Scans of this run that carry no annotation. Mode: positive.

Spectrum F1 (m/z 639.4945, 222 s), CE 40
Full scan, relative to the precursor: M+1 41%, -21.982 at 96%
Ion m/z  I(rel)
639.4897  100
300.9813  30
333.6781  18
88.0639  16
92.0508  16
300.9412  15
224.0307  15

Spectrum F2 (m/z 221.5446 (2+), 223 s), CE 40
Ion m/z  I(rel)
58.0658  100
175.0871  9
104.1073  8
160.0755  6
158.0601  6
148.0757  5
217.5293  5
74.0606  4
130.0652  4
59.0692  3

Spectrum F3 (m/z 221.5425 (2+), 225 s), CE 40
Ion m/z  I(rel)
58.0659  100
175.0871  10
104.1073  8
148.0759  6
214.6938  6
74.0607  5
160.0758  5
158.0601  5
130.0651  4

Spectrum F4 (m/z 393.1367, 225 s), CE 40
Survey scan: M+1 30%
Ion m/z  I(rel)
393.1364  100
86.0970  15
300.9746  15
320.8313  10
276.7350  7
223.2368  7
51.9409  5

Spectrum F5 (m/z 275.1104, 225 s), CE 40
Ion m/z  I(rel)
275.1127  100
86.0969  78
230.1395  78
258.1353  58
55.9352  47
72.9377  41
233.1283  40
128.1067  40
142.0162  38
246.9034  37
264.9137  31
98.0969  26
144.1017  25
256.8863  25

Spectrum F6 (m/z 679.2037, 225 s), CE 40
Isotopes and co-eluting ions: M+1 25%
Ion m/z  I(rel)
300.9603  100
247.9762  40
106.9558  31
433.2809  31
129.0079  30

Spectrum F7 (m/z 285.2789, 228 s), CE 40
Ion m/z  I(rel)
152.0570  100
242.0577  99
153.0598  77
270.0521  48
270.8395  32
208.8838  30
226.8934  28
124.0391  20
181.0493  18
198.8541  17
57.0705  15
179.8807  15
243.0618  14
244.8847  13

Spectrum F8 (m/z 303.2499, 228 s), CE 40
Ion m/z  I(rel)
303.2499  100
300.9778  95
84.9604  27
55.9350  26
178.1350  26
83.9308  26
235.2820  25
155.2020  23
261.8811  23
184.1965  22

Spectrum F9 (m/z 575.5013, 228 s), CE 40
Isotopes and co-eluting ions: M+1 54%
Ion m/z  I(rel)
575.5002  100
95.0865  42
67.0550  39
300.9789  39
81.0709  30
300.9460  27
402.0258  27
307.6654  26
57.0707  25

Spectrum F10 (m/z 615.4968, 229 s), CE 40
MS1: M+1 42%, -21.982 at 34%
Ion m/z  I(rel)
615.4916  100
300.9805  37
300.9469  30
263.0698  20
272.0585  18

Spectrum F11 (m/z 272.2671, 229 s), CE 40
Ion m/z  I(rel)
214.0974  100
214.0712  71
272.2668  55
202.9121  53
203.8842  51
258.9011  51
216.8916  50
188.8962  35
55.9351  35
213.9232  31
234.9023  28
253.8817  24
253.9535  22
110.0603  21

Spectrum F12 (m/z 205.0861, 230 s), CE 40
Ion m/z  I(rel)
58.0658  100
190.9972  4
146.0600  3

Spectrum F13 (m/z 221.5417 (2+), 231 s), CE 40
Ion m/z  I(rel)
58.0658  100
175.0871  10
148.0756  8
104.1074  7
160.0754  7
158.0600  6
74.0606  5
130.0650  3
146.0605  3

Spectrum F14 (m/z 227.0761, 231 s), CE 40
Ion m/z  I(rel)
183.9119  100
201.9224  51
55.9351  34
144.9973  16
219.9331  15
130.9816  14
213.9220  13
203.9386  13
185.0288  12
209.9269  8
168.9244  8
187.0454  8
185.9285  8
196.9208  6

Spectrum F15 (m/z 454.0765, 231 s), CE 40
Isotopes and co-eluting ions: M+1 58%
Ion m/z  I(rel)
214.0741  100
214.1160  59
300.9542  38
214.0363  29
378.0231  27
88.9810  22
55.9352  20
391.8688  19
79.0763  18
255.7815  18
268.2433  17
139.0858  15

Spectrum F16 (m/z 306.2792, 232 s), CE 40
Ion m/z  I(rel)
174.0387  100
306.2791  60
216.8760  9
216.9032  8
98.0602  7
300.9662  4
263.9064  4
175.0407  3
55.9351  3
67.0550  3

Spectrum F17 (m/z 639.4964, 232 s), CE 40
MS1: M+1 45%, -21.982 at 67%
Ion m/z  I(rel)
639.4964  100
300.9637  75
327.6562  30
340.0918  22
518.4666  22
231.1834  21
209.8783  21
152.0694  20

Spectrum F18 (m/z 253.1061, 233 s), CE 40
Ion m/z  I(rel)
136.0619  100
137.0665  85
216.2389  14
213.9229  7
55.9352  6
180.8886  6
197.8919  5
183.9127  5
117.0546  4
222.8846  4
226.8931  4
208.9850  3
201.9235  3
208.8836  3

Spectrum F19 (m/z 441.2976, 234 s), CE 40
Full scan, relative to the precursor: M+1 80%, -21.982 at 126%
Ion m/z  I(rel)
441.2951  100
300.9611  20
275.3461  14
387.3585  13
67.8934  11

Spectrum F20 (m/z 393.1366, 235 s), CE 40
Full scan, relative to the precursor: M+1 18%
Ion m/z  I(rel)
393.1370  100
217.0329  31
300.9577  10
86.0970  7
264.8742  4
379.9258  4

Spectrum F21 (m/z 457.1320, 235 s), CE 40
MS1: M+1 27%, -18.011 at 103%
Ion m/z  I(rel)
457.1321  100
215.9092  59
215.8826  35
300.9488  16
300.9817  13
212.2274  10
236.9902  10
137.1525  9
67.0277  8
84.0813  8

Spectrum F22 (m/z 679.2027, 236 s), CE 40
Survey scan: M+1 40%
Ion m/z  I(rel)
300.9667  100
62.5066  37
101.8778  14
54.8407  13
196.6475  13
87.8227  12
50.1699  12
61.2615  12
101.8494  12

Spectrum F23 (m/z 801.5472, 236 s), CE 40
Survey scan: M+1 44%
Ion m/z  I(rel)
300.9515  100
801.5457  53
327.2443  35
296.3067  34
374.0381  34
328.2080  33
396.3133  31
60.0380  31

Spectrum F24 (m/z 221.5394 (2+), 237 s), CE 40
Ion m/z  I(rel)
58.0658  100
175.0872  8
104.1073  8
148.0756  7
158.0601  6
160.0753  5
74.0607  5
216.3895  4
130.0649  3
59.0692  3
146.0598  3

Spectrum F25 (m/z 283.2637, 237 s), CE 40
Ion m/z  I(rel)
152.0567  100
135.0302  3
153.0410  3

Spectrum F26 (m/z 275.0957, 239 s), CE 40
Ion m/z  I(rel)
230.1390  100
258.1339  77
128.0708  62
84.9604  52
233.1290  50
128.1072  48
246.9025  47
132.1026  42
86.0972  39
208.8845  37
161.0688  35
55.9351  35
105.0703  34
88.0397  33

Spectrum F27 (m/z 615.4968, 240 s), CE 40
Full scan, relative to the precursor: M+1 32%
Ion m/z  I(rel)
216.9851  100
615.4919  78
300.9683  30
216.9605  24
565.9641  14
61.0355  13
176.8805  13

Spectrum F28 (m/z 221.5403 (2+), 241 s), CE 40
Ion m/z  I(rel)
58.0659  100
175.0872  8
160.0760  6
148.0762  6
104.1074  6
158.0605  5
74.0608  4
90.9481  3

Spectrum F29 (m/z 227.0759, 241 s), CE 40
Ion m/z  I(rel)
183.9123  100
201.9229  53
55.9351  35
144.9977  15
213.9229  15
219.9335  15
203.9394  14
185.0289  12
130.9818  11
168.9245  10
196.9194  9
169.9328  9
209.9283  9
187.0448  8

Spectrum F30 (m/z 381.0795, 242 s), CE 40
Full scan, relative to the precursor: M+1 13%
Ion m/z  I(rel)
217.1681  100
381.0805  55
300.9804  19
300.9474  18
204.0006  13
140.9617  13
64.9430  12

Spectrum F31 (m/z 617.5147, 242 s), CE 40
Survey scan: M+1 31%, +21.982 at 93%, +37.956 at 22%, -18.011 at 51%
Ion m/z  I(rel)
215.8035  100
300.9667  28
617.5106  24
405.0605  11

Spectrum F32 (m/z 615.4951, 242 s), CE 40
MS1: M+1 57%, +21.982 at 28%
Ion m/z  I(rel)
615.4893  100
300.9526  56
300.9881  27
74.0081  19
67.0395  19
172.8057  18

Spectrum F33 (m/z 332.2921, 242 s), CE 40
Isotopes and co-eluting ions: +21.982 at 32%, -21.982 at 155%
Ion m/z  I(rel)
332.2910  100
300.9691  89
72.0203  51
72.9380  49
310.8576  46
303.8585  44
83.0304  44
60.0673  39

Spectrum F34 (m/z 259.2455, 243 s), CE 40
Ion m/z  I(rel)
245.2295  100
183.9120  65
202.9120  64
93.0371  57
91.0578  54
59.0319  47
75.0267  43
227.9387  41
55.9351  39
77.0423  38
201.9231  37
73.0474  35
208.8843  26
72.9379  24

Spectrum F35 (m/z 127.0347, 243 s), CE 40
Ion m/z  I(rel)
117.0397  100
86.9934  35
69.0333  35

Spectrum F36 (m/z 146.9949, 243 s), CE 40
Ion m/z  I(rel)
90.9487  100
62.3843  66
82.4842  53
62.3811  48
53.9397  48
65.8561  45
84.7778  41
57.1930  39

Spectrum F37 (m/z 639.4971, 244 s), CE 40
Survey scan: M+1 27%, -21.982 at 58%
Ion m/z  I(rel)
639.4942  100
300.9651  70
264.7963  23
335.7103  23
180.8121  22
78.0743  22
56.9521  20

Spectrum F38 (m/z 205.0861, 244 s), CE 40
Ion m/z  I(rel)
58.0658  100
190.9964  4
177.9567  3

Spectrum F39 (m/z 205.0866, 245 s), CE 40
Ion m/z  I(rel)
58.0658  100
190.9967  4
108.0811  3
146.0599  3

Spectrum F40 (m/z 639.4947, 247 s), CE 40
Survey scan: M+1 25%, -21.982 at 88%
Ion m/z  I(rel)
639.4946  100
221.5714  36
300.9795  34
221.5504  26
66.1940  15
77.2912  15
231.6302  14
63.3684  14
51.7304  14
90.4775  13

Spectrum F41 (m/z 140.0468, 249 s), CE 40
Ion m/z  I(rel)
125.0235  100
140.0471  95
62.3407  36
93.3342  32
83.7165  30
54.6168  29
67.0679  28

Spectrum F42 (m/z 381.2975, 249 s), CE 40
Ion m/z  I(rel)
381.2971  100
300.9709  66
234.0333  22
83.9448  21

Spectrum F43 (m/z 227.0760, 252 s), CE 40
Ion m/z  I(rel)
183.9124  100
201.9229  57
55.9352  34
219.9336  15
144.9977  15
213.9230  14
216.7795  14
185.0290  12
130.9818  11
203.9393  9
168.9250  9
209.9287  8
187.0442  8
196.9195  8

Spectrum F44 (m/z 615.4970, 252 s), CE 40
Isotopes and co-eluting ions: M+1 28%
Ion m/z  I(rel)
615.4936  100
300.9491  31
343.7257  21
549.3360  19
241.8456  19

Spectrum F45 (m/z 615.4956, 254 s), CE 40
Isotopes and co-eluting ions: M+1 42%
Ion m/z  I(rel)
615.4922  100
300.9673  58
579.7598  30
231.0000  26
180.2346  23
92.8927  23
295.8306  22

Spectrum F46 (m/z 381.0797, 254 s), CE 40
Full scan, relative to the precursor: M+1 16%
Ion m/z  I(rel)
381.0766  100
300.9777  31
377.3477  23
300.9439  21
238.9064  20
57.9973  20
153.8163  19

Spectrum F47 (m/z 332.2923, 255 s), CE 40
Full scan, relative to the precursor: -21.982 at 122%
Ion m/z  I(rel)
216.5039  100
216.5303  41
300.9583  37
332.2922  35
62.3761  21
208.8834  18
165.5599  16
55.2917  16

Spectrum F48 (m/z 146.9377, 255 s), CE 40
Ion m/z  I(rel)
90.9478  100
62.3405  66
72.9373  66
74.9531  65
67.1093  57
54.2118  47
55.4457  46

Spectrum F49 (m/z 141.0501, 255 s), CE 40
Ion m/z  I(rel)
116.9661  100
62.3723  98
130.9816  97
83.2444  46
59.3586  45
62.6578  45
58.5437  44

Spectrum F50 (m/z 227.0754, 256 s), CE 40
Ion m/z  I(rel)
183.9123  100
201.9229  47
55.9352  30
219.9334  14
144.9976  13
213.9225  12
203.9384  11
185.0295  11
130.9819  10
168.9252  7
167.0702  7
187.0447  7
196.9205  7
90.9769  7

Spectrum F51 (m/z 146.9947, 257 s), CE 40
Ion m/z  I(rel)
90.9480  100
62.3480  49
113.4738  45
128.7404  42

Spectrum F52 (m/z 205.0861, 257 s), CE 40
Ion m/z  I(rel)
58.0658  100
190.9962  5

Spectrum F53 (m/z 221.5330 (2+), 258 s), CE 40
Ion m/z  I(rel)
58.0658  100
175.0869  10
104.1073  7
148.0760  7
160.0755  6
158.0599  5
74.0607  4

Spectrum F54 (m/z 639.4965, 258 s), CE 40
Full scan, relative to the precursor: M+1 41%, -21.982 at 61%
Ion m/z  I(rel)
639.4939  100
221.5696  45
300.9616  43
221.5473  40
62.0598  22
246.6450  21
139.3958  18
63.1533  18
105.8317  18
91.6159  18
61.4737  17
89.8385  17
92.2157  17
56.4168  16

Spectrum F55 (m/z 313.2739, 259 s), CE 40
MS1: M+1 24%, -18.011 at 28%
Ion m/z  I(rel)
313.2719  100
300.9484  62
181.0501  48
57.0706  41
71.0861  25
300.9897  23
95.0854  19
109.1016  16

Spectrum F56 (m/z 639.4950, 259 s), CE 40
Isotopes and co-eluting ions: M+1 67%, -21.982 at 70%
Ion m/z  I(rel)
215.9140  100
639.4971  91
215.9406  60
300.9727  35
244.2590  16
530.4903  16

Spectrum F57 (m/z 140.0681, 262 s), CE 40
Ion m/z  I(rel)
125.0229  100
130.9816  50
115.0304  31

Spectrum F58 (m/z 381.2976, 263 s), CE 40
Ion m/z  I(rel)
214.8038  100
381.2953  71
214.7642  39
300.9726  25
134.1318  23
125.9655  22
113.9191  20

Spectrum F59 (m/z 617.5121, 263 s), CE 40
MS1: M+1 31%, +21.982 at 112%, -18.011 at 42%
Ion m/z  I(rel)
617.5107  100
300.9451  53
300.9822  45
216.2580  34
71.0264  30

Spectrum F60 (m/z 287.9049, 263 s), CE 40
Ion m/z  I(rel)
287.9058  100
216.2674  96
55.9351  95
81.0342  62
263.9050  55
273.8901  54
261.8896  50
72.9375  50
216.2309  49
90.9767  40
247.8685  38
213.9244  36
216.1937  36
139.9075  34

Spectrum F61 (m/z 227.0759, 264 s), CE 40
Ion m/z  I(rel)
183.9123  100
201.9228  51
55.9352  33
219.9335  15
144.9975  15
213.9229  13
185.0295  11
203.9383  10
130.9820  10
168.9245  9
169.9330  8
167.0699  8
90.9770  7
196.9202  7

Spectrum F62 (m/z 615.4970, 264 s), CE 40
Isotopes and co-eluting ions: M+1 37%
Ion m/z  I(rel)
213.7725  100
615.4904  68
300.9483  39
416.1421  11
58.0469  10
126.0245  10

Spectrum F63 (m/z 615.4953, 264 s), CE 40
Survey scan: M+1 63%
Ion m/z  I(rel)
615.4954  100
300.9608  63
133.1319  23
158.1601  22
145.9540  21
313.8442  21
205.8052  18

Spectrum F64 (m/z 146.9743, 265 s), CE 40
Ion m/z  I(rel)
90.9482  100
62.3665  57
56.9430  56
55.5664  46
76.9507  42

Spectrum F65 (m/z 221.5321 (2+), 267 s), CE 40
Ion m/z  I(rel)
58.0659  100
175.0868  24
158.0601  12
130.0650  7
148.0760  7
160.0759  6
157.0765  6
104.1073  5
74.0607  5
203.0826  5
132.0444  4
175.9767  3

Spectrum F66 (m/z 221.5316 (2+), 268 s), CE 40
Ion m/z  I(rel)
58.0659  100
175.0868  22
158.0602  13
130.0653  7
104.1072  6
157.0764  6
160.0760  6
148.0754  6
203.0822  5
132.0442  4
74.0608  4
90.9480  4
161.9605  3

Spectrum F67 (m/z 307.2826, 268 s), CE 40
Ion m/z  I(rel)
307.2840  100
215.9047  53
216.8741  37
84.0449  32
179.0484  30
55.9351  27
215.8650  27
274.8784  26
116.0164  22
300.9711  22
76.0222  19
290.1232  17
130.0313  16
165.0549  15

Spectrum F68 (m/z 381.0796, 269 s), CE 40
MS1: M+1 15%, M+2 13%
Ion m/z  I(rel)
218.0308  100
381.0789  56
300.9687  20
285.0663  15
208.8828  15

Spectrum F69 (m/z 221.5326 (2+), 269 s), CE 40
Ion m/z  I(rel)
58.0658  100
175.0868  25
158.0601  15
130.0652  10
157.0764  7
160.0756  7
148.0757  6
104.1073  6
132.0445  6
203.0827  5
216.4911  5
161.9609  4
74.0606  4
175.9762  3

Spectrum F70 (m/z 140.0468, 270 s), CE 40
Ion m/z  I(rel)
140.0466  100
125.0234  92
97.0287  45
55.7176  41
89.7910  37

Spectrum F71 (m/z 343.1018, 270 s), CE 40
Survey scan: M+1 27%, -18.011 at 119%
Ion m/z  I(rel)
181.0496  100
215.2753  13
300.9749  10
257.8775  9
84.9928  7
71.9852  7
110.0086  7

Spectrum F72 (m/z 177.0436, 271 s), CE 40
Ion m/z  I(rel)
130.9790  100
114.9843  46
148.9897  42
70.9585  31
132.9947  29
56.9430  26
158.9739  20
72.9377  19
84.9602  19
90.9482  16
55.9351  13
105.9351  12
149.0112  11
74.9534  9

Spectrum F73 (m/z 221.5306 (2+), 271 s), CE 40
Ion m/z  I(rel)
58.0658  100
175.0869  32
158.0601  18
130.0651  11
157.0764  8
148.0758  8
132.0446  7
160.0759  6
203.0823  6
104.1071  6
161.9607  5
74.0607  5
90.9481  4
175.9769  3

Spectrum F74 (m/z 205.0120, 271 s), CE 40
Ion m/z  I(rel)
58.0658  100
190.9968  5
205.0134  3

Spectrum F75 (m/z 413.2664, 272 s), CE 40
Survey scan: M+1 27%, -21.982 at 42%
Ion m/z  I(rel)
216.0748  100
413.2641  78
300.9720  27
300.9335  12

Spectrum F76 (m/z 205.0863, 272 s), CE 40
Ion m/z  I(rel)
58.0658  100
190.9966  5
177.9566  5
191.9724  4
108.0810  3
145.9667  3

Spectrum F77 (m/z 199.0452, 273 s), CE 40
Ion m/z  I(rel)
140.0465  100
155.0703  26
95.0495  20
123.0442  15
125.0234  9
181.0496  5
159.0131  4
74.0970  4

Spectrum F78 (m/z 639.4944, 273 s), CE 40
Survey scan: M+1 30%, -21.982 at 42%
Ion m/z  I(rel)
639.4958  100
300.9794  40
300.9156  25
400.4362  20
586.3412  20
529.4024  19
300.9368  16

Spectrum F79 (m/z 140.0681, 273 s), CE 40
Ion m/z  I(rel)
125.0231  100
130.9817  60
97.0287  58
98.8556  38

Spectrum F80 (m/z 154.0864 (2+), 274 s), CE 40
Ion m/z  I(rel)
123.0442  100
95.0496  97
90.9482  55
72.9378  34
108.9592  31
140.0467  31
102.9480  31
106.9439  31
55.9351  28
71.9300  23
135.9454  21
89.9403  19
113.0191  15
107.9509  13

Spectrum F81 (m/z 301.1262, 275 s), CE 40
Ion m/z  I(rel)
217.0024  100
286.0492  53
258.0528  43
273.0274  29
291.0409  23
230.0583  20
84.9602  19
135.0439  16
196.0054  15
181.0497  12
192.9149  11
121.0273  10
116.0054  10

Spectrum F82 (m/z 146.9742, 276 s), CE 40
Ion m/z  I(rel)
90.9480  100
129.5736  48
62.3455  42
68.3589  40
52.7528  37

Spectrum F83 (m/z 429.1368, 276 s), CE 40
Ion m/z  I(rel)
429.1371  100
216.9750  48
300.9569  14
152.0574  9
368.1732  7
193.0890  5
193.1499  5
182.1199  5
66.0795  5

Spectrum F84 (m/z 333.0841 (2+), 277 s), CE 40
Ion m/z  I(rel)
217.8074  100
236.0446  50
242.0552  47
217.7813  36
300.9754  33
252.0574  30
136.0621  29
97.0288  26
570.0328  24
62.3636  23
234.9916  23
263.0634  21
164.0230  21
102.4458  21

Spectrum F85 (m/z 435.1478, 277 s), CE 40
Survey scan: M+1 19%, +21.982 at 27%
Ion m/z  I(rel)
435.1471  100
300.9519  12
191.0713  8
422.8065  8

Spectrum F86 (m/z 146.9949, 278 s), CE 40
Ion m/z  I(rel)
62.4559  100
58.6190  58
58.2963  52
93.6418  51
93.6842  48
125.9670  48
69.4058  46
65.7461  44

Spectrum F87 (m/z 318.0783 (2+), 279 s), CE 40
Ion m/z  I(rel)
318.0782  100
237.0510  19
216.2788  16
242.0555  14
216.3060  12
158.9967  10
98.9756  10
219.0177  9
182.0335  9
161.0289  7
85.0286  6
254.0540  6
191.0406  6
212.0448  6

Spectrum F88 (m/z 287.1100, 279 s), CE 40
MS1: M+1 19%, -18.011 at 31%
Ion m/z  I(rel)
287.1096  100
55.9353  10
175.0397  9
70.0656  8
84.9602  7
153.0183  7
121.0286  6
203.0345  6
273.0288  6
81.0340  6
261.8876  5
125.0425  5
213.0553  4
66.0005  4

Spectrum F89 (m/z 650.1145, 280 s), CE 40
Ion m/z  I(rel)
217.7658  100
378.0228  28
234.9912  22
306.1455  18
326.0084  17
300.9793  17
347.0970  16
300.9440  16
158.9743  13
108.1331  13
80.0314  12

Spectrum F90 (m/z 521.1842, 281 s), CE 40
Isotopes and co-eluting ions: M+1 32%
Ion m/z  I(rel)
521.1842  100
300.9750  7
141.0007  7
314.1772  5
111.0920  5
89.0021  4

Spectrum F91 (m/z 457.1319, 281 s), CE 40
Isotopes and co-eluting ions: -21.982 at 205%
Ion m/z  I(rel)
457.1330  100
84.0810  8
300.9677  7
127.1237  7
349.9788  6
61.9822  6
98.9269  6
104.9969  5

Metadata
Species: Triticum aestivum
Mass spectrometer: Thermo Q Exactive HF-X Orbitrap
Sample: method: positive polarity, C18; extract: 80% methanol; material: grain; strain: Zhengmai 7698; sample source: wheat grains; chromatography: Reversed phase; Thermo Hypersil GOLD C18 (100 x 2.1mm, 1.9um)
Title: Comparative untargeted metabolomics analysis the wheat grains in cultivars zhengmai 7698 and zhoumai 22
